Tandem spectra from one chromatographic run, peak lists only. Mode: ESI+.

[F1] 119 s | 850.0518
• 236.9598, 5
• 243.9447, 4
• 247.9283, 4
• 287.0566, 4
• 327.9876, 3
• 342.9036, 3
• 483.8757, 4
• 492.7356, 3
• 537.9958, 3
• 543.9536, 3
• 563.9729, 4
• 655.9853, 3
• 675.9743, 18
• 693.9777, 4
• 807.9368, 7
• 808.0003, 100
• 808.9962, 17
• 809.9978, 3
• 850.0465, 25

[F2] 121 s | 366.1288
• 134.0737, 19
• 141.1252, 48
• 164.0763, 21
• 171.1410, 21
• 173.0468, 18
• 181.0437, 21
• 189.0449, 35
• 197.0069, 30
• 212.9373, 26
• 215.0245, 21
• 224.9825, 21
• 233.0779, 22
• 236.9719, 32
• 243.0988, 27
• 244.0965, 19
• 250.9423, 21
• 266.1255, 18
• 284.8487, 17
• 287.1341, 45
• 290.9648, 20
• 294.1697, 22
• 315.1239, 19
• 337.2090, 18
• 346.2220, 28
• 347.1725, 100
• 348.1741, 65
• 349.0259, 19
• 357.9490, 24
• 361.9992, 22
• 364.2263, 28

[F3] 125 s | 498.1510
• 124.9846, 5
• 125.0593, 9
• 132.0795, 4
• 133.0513, 23
• 153.0518, 10
• 154.0641, 7
• 169.0446, 8
• 170.0561, 7
• 182.0866, 4
• 185.0817, 100
• 186.0855, 8
• 197.9773, 5
• 209.0841, 10
• 223.0910, 4
• 237.0632, 5
• 251.0605, 6
• 251.0920, 7
• 251.1240, 7
• 261.0920, 5
• 277.0883, 5
• 281.1009, 17
• 286.0293, 5
• 293.0428, 5
• 299.1131, 6
• 311.1136, 6
• 317.0923, 5
• 318.1201, 6
• 337.1100, 10
• 347.1354, 8
• 353.0558, 5
• 390.1485, 6
• 407.1354, 4
• 421.1277, 4
• 445.1089, 6
• 493.8148, 5
• 498.1493, 38

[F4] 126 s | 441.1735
• 87.1015, 6
• 105.0343, 6
• 128.0725, 8
• 149.0593, 8
• 155.0070, 8
• 177.1237, 7
• 178.9998, 8
• 181.0442, 14
• 185.0411, 11
• 197.8835, 6
• 204.0801, 8
• 212.1183, 6
• 224.0964, 7
• 227.1157, 8
• 230.9945, 7
• 231.1254, 8
• 233.0679, 11
• 247.0869, 7
• 253.0058, 10
• 267.0130, 8
• 269.0665, 6
• 281.1436, 6
• 282.0898, 9
• 327.0550, 8
• 337.1035, 13
• 339.8745, 7
• 348.0267, 7
• 350.1218, 7
• 366.9803, 7
• 379.0683, 8
• 399.0880, 7
• 406.1270, 8
• 412.9571, 6
• 423.1032, 7
• 438.7405, 6
• 441.1759, 100

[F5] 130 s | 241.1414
• 95.0491, 18
• 105.0325, 21
• 123.0808, 7
• 136.0425, 8
• 139.0502, 9
• 139.0792, 8
• 149.0634, 7
• 152.1014, 9
• 153.0598, 6
• 159.0827, 7
• 159.1142, 8
• 162.0740, 13
• 183.1062, 9
• 190.9509, 6
• 203.0997, 13
• 212.0932, 8
• 212.1342, 8
• 213.9153, 8
• 217.0198, 6
• 223.0026, 7
• 223.1079, 7
• 224.0131, 10
• 235.9751, 8
• 241.1441, 100

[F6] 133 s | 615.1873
• 301.0716, 14
• 337.1047, 100
• 338.1122, 16

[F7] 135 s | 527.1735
• 106.0756, 4
• 131.0033, 6
• 149.0206, 4
• 149.0590, 8
• 186.0494, 4
• 210.0825, 7
• 215.1241, 5
• 219.0435, 4
• 220.0648, 6
• 232.9683, 4
• 261.1016, 5
• 265.9557, 5
• 274.0819, 5
• 279.1112, 5
• 283.1169, 4
• 292.9127, 5
• 329.0949, 10
• 330.9240, 5
• 337.1037, 10
• 338.1270, 4
• 339.0994, 9
• 367.1394, 6
• 376.0198, 4
• 384.1251, 4
• 391.0864, 6
• 391.2118, 4
• 407.0677, 8
• 425.8901, 4
• 429.0171, 4
• 452.2602, 7
• 453.1838, 4
• 465.1378, 5
• 465.1774, 6
• 479.2579, 5
• 524.1883, 5
• 527.1713, 100

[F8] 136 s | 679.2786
• 116.0717, 4
• 172.0753, 3
• 183.1115, 4
• 334.0898, 4
• 337.0489, 4
• 337.1039, 72
• 338.0248, 4
• 338.1130, 11
• 339.1156, 4
• 361.2680, 4
• 365.1361, 100
• 366.1414, 29
• 367.1534, 5
• 369.2391, 3
• 441.1420, 3
• 456.9746, 3
• 457.0992, 4
• 579.0718, 3
• 637.5355, 6

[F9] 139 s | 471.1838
• 159.0319, 9
• 176.0718, 7
• 177.0453, 7
• 182.0559, 7
• 194.1002, 10
• 197.0095, 7
• 201.0393, 10
• 209.0811, 8
• 215.0232, 9
• 215.0475, 9
• 219.0687, 6
• 220.0645, 6
• 229.0508, 7
• 234.0822, 8
• 237.8659, 8
• 239.9713, 10
• 243.0805, 11
• 251.0373, 10
• 280.1166, 9
• 284.0766, 8
• 285.0628, 8
• 301.1293, 7
• 329.2434, 7
• 338.0486, 9
• 338.1105, 8
• 339.2207, 7
• 341.0715, 9
• 370.0665, 7
• 373.0303, 9
• 429.1339, 8
• 441.1744, 9
• 452.4972, 7
• 463.7872, 7
• 468.1693, 9
• 469.2147, 13
• 471.1814, 100

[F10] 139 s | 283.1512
• 105.0347, 3
• 124.0351, 3
• 127.0399, 4
• 127.1519, 4
• 132.0560, 3
• 146.0148, 5
• 148.9966, 3
• 183.0961, 4
• 183.1326, 3
• 187.0498, 3
• 199.0624, 3
• 208.1188, 3
• 211.0947, 4
• 212.0401, 4
• 215.0268, 2
• 220.8551, 4
• 232.0583, 5
• 239.9951, 3
• 241.9671, 4
• 243.1487, 6
• 247.2343, 3
• 251.0002, 3
• 256.0607, 3
• 258.0714, 3
• 259.0725, 3
• 259.9879, 3
• 262.0999, 3
• 263.0311, 3
• 265.1368, 16
• 265.2375, 3
• 266.1509, 3
• 268.0863, 4
• 271.0962, 5
• 279.0831, 3
• 281.1339, 21
• 283.1525, 100

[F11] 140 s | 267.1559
• 95.0833, 8
• 109.0993, 6
• 131.0759, 6
• 137.1300, 5
• 140.0466, 5
• 151.0754, 6
• 159.0742, 6
• 169.0964, 5
• 174.9867, 6
• 177.1439, 5
• 181.0775, 6
• 187.0752, 5
• 203.0751, 5
• 203.1013, 5
• 207.0712, 5
• 208.1226, 5
• 209.1145, 5
• 215.0215, 12
• 219.1400, 6
• 221.1184, 6
• 226.0249, 7
• 231.1016, 17
• 233.0626, 6
• 235.0879, 7
• 237.1092, 6
• 244.0115, 6
• 245.1099, 5
• 246.0369, 6
• 249.1117, 13
• 249.1887, 5
• 250.1129, 9
• 256.9420, 5
• 265.1094, 7
• 267.1579, 100

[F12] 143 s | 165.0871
• 105.0393, 7
• 107.0450, 9
• 122.0614, 6
• 124.0863, 6
• 125.0594, 6
• 130.0539, 16
• 132.0577, 7
• 137.0120, 4
• 141.0579, 8
• 143.0328, 8
• 143.9966, 16
• 146.9958, 9
• 147.0440, 11
• 147.1150, 8
• 153.0695, 9
• 161.0558, 8
• 162.0427, 8
• 163.0325, 9
• 165.0889, 100

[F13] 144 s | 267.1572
• 84.9442, 8
• 105.0371, 5
• 141.0922, 7
• 152.0801, 5
• 155.1089, 8
• 176.0707, 11
• 177.9946, 7
• 179.0078, 5
• 181.0500, 7
• 181.1228, 5
• 203.0472, 5
• 206.0934, 9
• 207.0314, 6
• 209.0438, 6
• 209.0781, 5
• 209.1193, 5
• 215.0845, 8
• 218.0216, 4
• 218.0591, 5
• 223.0638, 9
• 245.0711, 11
• 246.1112, 7
• 249.1135, 5
• 249.1530, 5
• 249.1808, 6
• 250.1556, 8
• 251.0965, 5
• 256.9367, 6
• 267.1562, 100

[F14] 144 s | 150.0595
• 77.0380, 14
• 105.0326, 100
• 124.0440, 8
• 128.0244, 5
• 150.0627, 42

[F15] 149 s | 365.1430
• 123.1125, 19
• 124.0851, 18
• 125.0971, 27
• 137.0168, 22
• 149.0182, 24
• 149.0686, 30
• 165.0685, 18
• 171.0585, 37
• 178.0073, 23
• 184.0050, 20
• 190.9780, 19
• 195.1377, 27
• 197.0816, 20
• 207.0682, 19
• 211.0540, 19
• 223.0097, 24
• 227.9996, 20
• 232.0286, 19
• 233.1708, 20
• 234.1227, 100
• 245.9955, 21
• 247.1010, 21
• 257.9040, 30
• 264.1034, 26
• 284.0592, 18
• 287.1095, 26
• 298.9374, 24
• 304.1059, 18
• 317.1047, 32
• 328.9846, 25
• 332.1906, 22
• 333.2134, 24
• 347.1834, 18
• 357.1518, 22
• 363.1566, 20
• 363.1922, 32

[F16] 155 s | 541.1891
• 85.0254, 4
• 99.8505, 4
• 136.0640, 4
• 163.0715, 4
• 167.0727, 3
• 172.1025, 4
• 183.2105, 4
• 193.0823, 4
• 195.1110, 4
• 205.0480, 6
• 234.0903, 4
• 235.0956, 6
• 260.1426, 3
• 288.0947, 4
• 294.0747, 3
• 330.7340, 4
• 331.0878, 4
• 337.1007, 12
• 384.0887, 4
• 387.6602, 4
• 392.3011, 4
• 395.4870, 7
• 397.1522, 8
• 399.1008, 4
• 463.5043, 4
• 464.2660, 5
• 498.4956, 18
• 500.6545, 4
• 507.4543, 6
• 507.4961, 26
• 507.9932, 19
• 516.4994, 5
• 517.0068, 4
• 518.9979, 4
• 523.2737, 5
• 541.1878, 100

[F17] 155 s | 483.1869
• 105.0314, 18
• 115.0365, 13
• 125.0983, 10
• 129.0768, 15
• 145.0463, 20
• 148.0823, 10
• 179.0071, 12
• 189.0928, 9
• 192.0784, 12
• 204.1090, 8
• 205.0870, 33
• 206.0924, 16
• 207.1034, 46
• 211.0793, 8
• 213.2374, 13
• 215.0295, 14
• 215.0604, 8
• 218.0838, 8
• 219.0990, 9
• 224.0440, 8
• 235.0934, 10
• 236.1431, 11
• 241.0705, 13
• 242.0911, 11
• 249.1207, 25
• 285.0237, 9
• 285.1145, 17
• 286.1242, 11
• 303.1228, 24
• 313.0989, 8
• 321.0069, 8
• 339.1556, 13
• 457.9865, 10
• 474.1589, 11
• 480.2121, 9
• 481.2603, 100

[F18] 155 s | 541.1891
• 170.1252, 3
• 227.0307, 4
• 229.9221, 4
• 276.9948, 5
• 301.0594, 4
• 303.0917, 4
• 321.2104, 4
• 330.8616, 4
• 337.1058, 24
• 338.1140, 4
• 355.1932, 4
• 375.1425, 4
• 378.0982, 4
• 399.1266, 6
• 426.0979, 4
• 444.1056, 4
• 445.1644, 6
• 451.5004, 8
• 463.1048, 4
• 479.1842, 4
• 479.2171, 5
• 489.2213, 4
• 498.4899, 21
• 499.5009, 4
• 505.7395, 4
• 507.4996, 27
• 507.9868, 7
• 509.9975, 5
• 510.2421, 4
• 516.5266, 4
• 524.2755, 5
• 533.0079, 4
• 536.5696, 4
• 538.9466, 4
• 539.3486, 4
• 541.1873, 100

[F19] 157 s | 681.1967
• 244.0988, 3
• 249.1047, 7
• 251.1681, 4
• 295.1507, 3
• 337.1073, 71
• 337.2580, 3
• 338.1140, 15
• 364.8920, 4
• 365.0517, 4
• 365.1371, 100
• 366.1378, 28
• 367.1458, 3
• 377.0175, 4
• 407.0293, 3
• 519.1451, 6
• 520.1479, 4
• 559.3940, 4
• 661.2631, 3
• 681.2010, 10

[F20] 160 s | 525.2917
• 85.0300, 3
• 97.0305, 3
• 126.0513, 4
• 137.0557, 3
• 181.0510, 10
• 185.0696, 3
• 188.8833, 5
• 215.0208, 5
• 230.9483, 4
• 236.9164, 3
• 242.0588, 4
• 259.0240, 3
• 265.1579, 4
• 279.0948, 3
• 283.1556, 4
• 289.0655, 3
• 293.0496, 3
• 308.1086, 3
• 314.0907, 3
• 320.9419, 3
• 333.0857, 3
• 337.1066, 21
• 343.0990, 4
• 345.1239, 3
• 349.0591, 3
• 356.8040, 6
• 395.9969, 4
• 404.1178, 3
• 407.0613, 3
• 417.6919, 4
• 433.9428, 3
• 444.9861, 3
• 478.2277, 3
• 489.2580, 3
• 523.2758, 4
• 525.2861, 100

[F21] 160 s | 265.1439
• 85.0280, 41
• 85.0984, 100
• 107.0418, 34
• 115.0792, 31
• 120.0857, 41
• 121.0655, 39
• 122.0899, 49
• 136.9282, 58
• 144.0019, 42
• 146.0402, 49
• 149.0409, 42
• 150.9133, 37
• 164.9994, 44
• 172.9523, 31
• 172.9899, 41
• 173.0934, 32
• 178.0554, 42
• 181.0484, 47
• 182.0547, 37
• 195.0672, 58
• 195.9645, 49
• 205.0860, 34
• 206.0479, 49
• 207.1348, 54
• 215.0165, 41
• 223.0520, 51
• 231.1402, 41
• 236.0710, 51
• 237.0306, 32
• 237.0568, 54
• 238.9975, 46
• 247.1229, 37
• 249.1102, 73
• 250.1494, 42
• 252.0494, 41
• 255.1248, 56

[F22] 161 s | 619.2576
• 81.0340, 6
• 161.0613, 12
• 193.0352, 6
• 203.0251, 8
• 206.9694, 7
• 219.0705, 7
• 220.0852, 7
• 224.9804, 7
• 233.0910, 7
• 281.0859, 12
• 295.1464, 7
• 305.1400, 11
• 307.0464, 7
• 307.1578, 20
• 311.0350, 10
• 311.1477, 10
• 323.1630, 6
• 337.1067, 27
• 338.1126, 8
• 349.0812, 6
• 349.1096, 18
• 353.1921, 8
• 357.1951, 6
• 365.1349, 14
• 399.1280, 12
• 451.0532, 18
• 462.1538, 7
• 473.2074, 23
• 475.9916, 8
• 476.1201, 8
• 510.1234, 6
• 515.0578, 7
• 521.0779, 8
• 522.6062, 6
• 581.7330, 7
• 619.2615, 100

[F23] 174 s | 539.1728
• 151.0340, 8
• 151.9691, 8
• 154.0233, 8
• 167.0329, 8
• 167.0714, 7
• 185.0180, 8
• 197.0113, 9
• 204.0350, 8
• 223.1314, 8
• 224.1412, 7
• 225.1020, 7
• 229.0558, 9
• 232.1336, 8
• 259.0115, 11
• 267.1573, 9
• 278.0331, 7
• 306.9688, 7
• 321.8933, 8
• 331.1728, 10
• 337.1009, 14
• 338.2213, 8
• 349.1112, 8
• 449.5377, 11
• 452.4829, 9
• 478.1758, 7
• 486.9153, 8
• 489.1890, 8
• 498.4938, 40
• 507.5065, 23
• 507.9938, 11
• 510.0147, 10
• 516.5124, 7
• 519.0149, 11
• 519.4979, 7
• 537.0914, 7
• 539.1715, 100

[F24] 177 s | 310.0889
• 95.0425, 43
• 120.0198, 28
• 122.0969, 36
• 124.0338, 54
• 139.1155, 31
• 151.0400, 61
• 153.0209, 52
• 153.0914, 33
• 154.0634, 52
• 161.0545, 36
• 168.9914, 49
• 171.0325, 31
• 180.9199, 36
• 189.0464, 100
• 209.1130, 41
• 211.1001, 41
• 212.2319, 69
• 217.0880, 51
• 220.1295, 34
• 227.0502, 77
• 229.1572, 31
• 231.0925, 34
• 245.0642, 41
• 260.0233, 30
• 263.0776, 34
• 264.0836, 72
• 266.0213, 54
• 267.0133, 36
• 267.1045, 39
• 277.1157, 38
• 280.0051, 41
• 280.8876, 33
• 292.1858, 41
• 297.1129, 31
• 308.1202, 34
• 308.1604, 57

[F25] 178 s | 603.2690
• 209.0473, 5
• 227.0610, 15
• 228.0615, 3
• 245.0702, 37
• 263.0795, 45
• 415.1032, 3
• 415.1655, 100
• 416.1657, 22
• 417.1711, 4
• 433.1713, 7

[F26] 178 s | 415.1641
• 81.0320, 4
• 105.0338, 4
• 134.0379, 4
• 149.0611, 19
• 151.0071, 4
• 162.9656, 5
• 166.8294, 5
• 171.0329, 5
• 179.0764, 5
• 189.0535, 5
• 189.1235, 4
• 197.0503, 4
• 205.0882, 7
• 209.0494, 8
• 214.0492, 4
• 219.0170, 4
• 223.0730, 5
• 227.0614, 30
• 231.0624, 4
• 235.1021, 4
• 245.0684, 56
• 246.0710, 8
• 248.1042, 4
• 255.1250, 4
• 261.0622, 5
• 263.0794, 100
• 264.0843, 13
• 265.0810, 4
• 266.0750, 4
• 279.1397, 6
• 281.0993, 5
• 311.9319, 5
• 343.0387, 4
• 395.2950, 5
• 405.7008, 5
• 415.1623, 81

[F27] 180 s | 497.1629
• 83.0830, 5
• 137.0540, 5
• 138.0338, 4
• 149.0103, 4
• 160.9903, 4
• 161.0677, 4
• 162.0270, 5
• 165.0874, 4
• 170.0586, 6
• 183.0875, 5
• 187.1095, 5
• 198.0530, 4
• 215.0291, 4
• 215.0958, 6
• 251.0364, 5
• 263.1682, 5
• 265.1044, 5
• 269.2058, 4
• 304.0119, 5
• 304.0941, 5
• 330.1287, 5
• 356.8282, 4
• 357.1139, 5
• 363.1477, 4
• 367.1127, 6
• 386.2372, 5
• 411.1217, 8
• 411.3730, 4
• 437.1411, 6
• 446.2064, 5
• 451.0255, 4
• 460.6843, 5
• 479.1678, 5
• 488.0907, 5
• 495.2558, 5
• 497.1636, 100

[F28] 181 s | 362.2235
• 80.0565, 11
• 86.0990, 10
• 89.0588, 74
• 96.0434, 8
• 102.0670, 9
• 105.0350, 9
• 107.0473, 12
• 132.9615, 9
• 133.0663, 8
• 133.0881, 50
• 147.0456, 7
• 151.0380, 8
• 155.0957, 19
• 163.0760, 100
• 163.1147, 8
• 167.1075, 11
• 172.1371, 8
• 174.1063, 11
• 177.1086, 24
• 197.0082, 8
• 198.0895, 8
• 205.0201, 10
• 209.1502, 9
• 217.1332, 10
• 221.0769, 13
• 221.1300, 11
• 231.0534, 13
• 260.0594, 8
• 268.1031, 12
• 279.1494, 7
• 285.0671, 7
• 291.1956, 16
• 291.8120, 8
• 324.1738, 11
• 345.1589, 7
• 362.2189, 13

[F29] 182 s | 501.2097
• 100.1038, 5
• 105.0335, 5
• 116.9938, 8
• 133.0575, 5
• 150.0641, 4
• 179.0001, 5
• 185.0937, 5
• 215.0230, 4
• 215.0572, 4
• 222.0436, 5
• 227.1280, 4
• 237.0580, 6
• 245.1633, 7
• 247.0449, 5
• 249.1427, 6
• 253.0906, 5
• 261.1040, 6
• 270.0302, 5
• 285.0923, 6
• 296.1111, 4
• 340.1165, 6
• 356.0592, 5
• 361.0896, 4
• 377.1079, 6
• 377.2162, 6
• 406.2179, 5
• 424.1724, 4
• 464.1555, 4
• 479.1420, 6
• 486.2100, 5
• 493.2462, 4
• 498.1591, 4
• 498.2014, 6
• 498.7121, 10
• 499.1946, 4
• 501.2127, 100

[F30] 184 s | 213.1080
• 92.0582, 8
• 100.0305, 8
• 105.0500, 12
• 109.0659, 5
• 110.8492, 5
• 111.1065, 6
• 115.0040, 7
• 119.0858, 7
• 131.0811, 6
• 134.0983, 6
• 136.9315, 7
• 149.0636, 9
• 150.0578, 7
• 152.0538, 11
• 161.9919, 6
• 168.0012, 7
• 171.0996, 5
• 172.9473, 7
• 192.0906, 5
• 210.0879, 5
• 213.1095, 100

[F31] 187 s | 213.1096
• 105.0336, 30
• 106.0363, 36
• 149.0599, 31
• 150.0635, 100
• 151.0667, 9
• 213.1100, 17

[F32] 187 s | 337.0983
• 105.0338, 9
• 160.9902, 4
• 179.0001, 9
• 197.0125, 12
• 215.0230, 12
• 230.0700, 100
• 231.0726, 10
• 267.0559, 9
• 285.0648, 14
• 286.0677, 4

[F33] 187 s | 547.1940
• 181.0497, 7
• 233.0779, 13
• 337.1050, 100
• 338.1060, 19

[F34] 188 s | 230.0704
• 77.0385, 2
• 95.0498, 3
• 105.0333, 59
• 106.0356, 6
• 145.0174, 2
• 149.0598, 16
• 150.0627, 11
• 160.9915, 6
• 163.0282, 6
• 179.0026, 12
• 181.0390, 5
• 197.0116, 19
• 198.0146, 2
• 207.0532, 5
• 212.0990, 3
• 215.0232, 36
• 216.0247, 3
• 225.0643, 6
• 226.0697, 2
• 230.0705, 100

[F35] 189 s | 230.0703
• 77.0388, 3
• 95.0483, 2
• 105.0335, 57
• 106.0369, 8
• 119.0028, 2
• 145.0175, 4
• 149.0601, 10
• 150.0627, 11
• 160.9917, 5
• 163.0285, 7
• 179.0021, 12
• 180.0030, 2
• 181.0390, 5
• 197.0128, 26
• 198.0137, 4
• 207.0530, 8
• 215.0227, 47
• 216.0271, 2
• 217.0247, 2
• 225.0616, 6
• 230.0705, 100

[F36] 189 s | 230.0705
• 75.0835, 2
• 81.0316, 2
• 95.0210, 2
• 95.0477, 2
• 96.0518, 1
• 105.0333, 44
• 106.0208, 2
• 106.0340, 3
• 107.0405, 2
• 109.0986, 2
• 119.0012, 5
• 145.0115, 2
• 149.0605, 19
• 150.0620, 22
• 151.0662, 1
• 160.9922, 8
• 163.0287, 7
• 178.9990, 10
• 181.0408, 5
• 184.0041, 1
• 187.9641, 2
• 195.0437, 2
• 196.9780, 3
• 197.0123, 24
• 197.9978, 2
• 199.0358, 3
• 207.0547, 2
• 211.1035, 2
• 212.0945, 1
• 213.1068, 2
• 215.0234, 37
• 215.1833, 1
• 217.0235, 4
• 225.0639, 3
• 230.0712, 100

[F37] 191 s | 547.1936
• 233.0788, 15
• 337.1042, 100
• 338.1086, 19
• 339.1158, 3

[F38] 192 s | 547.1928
• 233.0786, 13
• 337.1051, 100
• 338.1077, 19
• 339.1157, 3

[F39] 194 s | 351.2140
• 105.0345, 6
• 125.0993, 10
• 130.0792, 6
• 154.9400, 5
• 167.0668, 8
• 168.1078, 6
• 169.1413, 6
• 177.0037, 7
• 184.1358, 6
• 195.1295, 6
• 197.0099, 14
• 199.0743, 5
• 207.1060, 5
• 219.0818, 8
• 231.0169, 8
• 235.0920, 5
• 250.7380, 11
• 257.0360, 6
• 257.1856, 6
• 263.0667, 7
• 264.1590, 5
• 266.0063, 6
• 266.9835, 6
• 268.0586, 9
• 289.0546, 7
• 293.1432, 12
• 305.0950, 5
• 309.0229, 6
• 311.0085, 7
• 314.9023, 6
• 327.0544, 6
• 333.1975, 11
• 336.0922, 8
• 349.1545, 9
• 349.1982, 25
• 351.2133, 100

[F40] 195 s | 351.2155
• 105.0327, 11
• 135.0812, 6
• 140.9145, 11
• 156.0325, 8
• 157.0442, 8
• 159.1145, 8
• 171.1196, 7
• 201.0765, 9
• 207.0877, 6
• 216.1254, 11
• 225.0698, 10
• 229.0704, 8
• 230.0424, 7
• 233.0777, 9
• 235.0897, 12
• 241.0317, 7
• 241.0591, 6
• 247.1101, 8
• 252.9956, 7
• 265.7848, 8
• 267.0583, 11
• 285.0686, 9
• 294.1791, 8
• 295.1614, 8
• 311.0381, 8
• 319.1052, 7
• 326.0890, 12
• 329.0212, 9
• 329.0503, 7
• 330.0517, 9
• 333.1255, 10
• 333.2037, 13
• 335.1649, 11
• 336.0142, 7
• 349.1760, 15
• 351.2129, 100

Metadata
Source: Homo sapiens
Mass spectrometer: maXis
Run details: material: feces
Title: Danone fermentation study
Tags: fecal, fermentation, fermented foods
MassIVE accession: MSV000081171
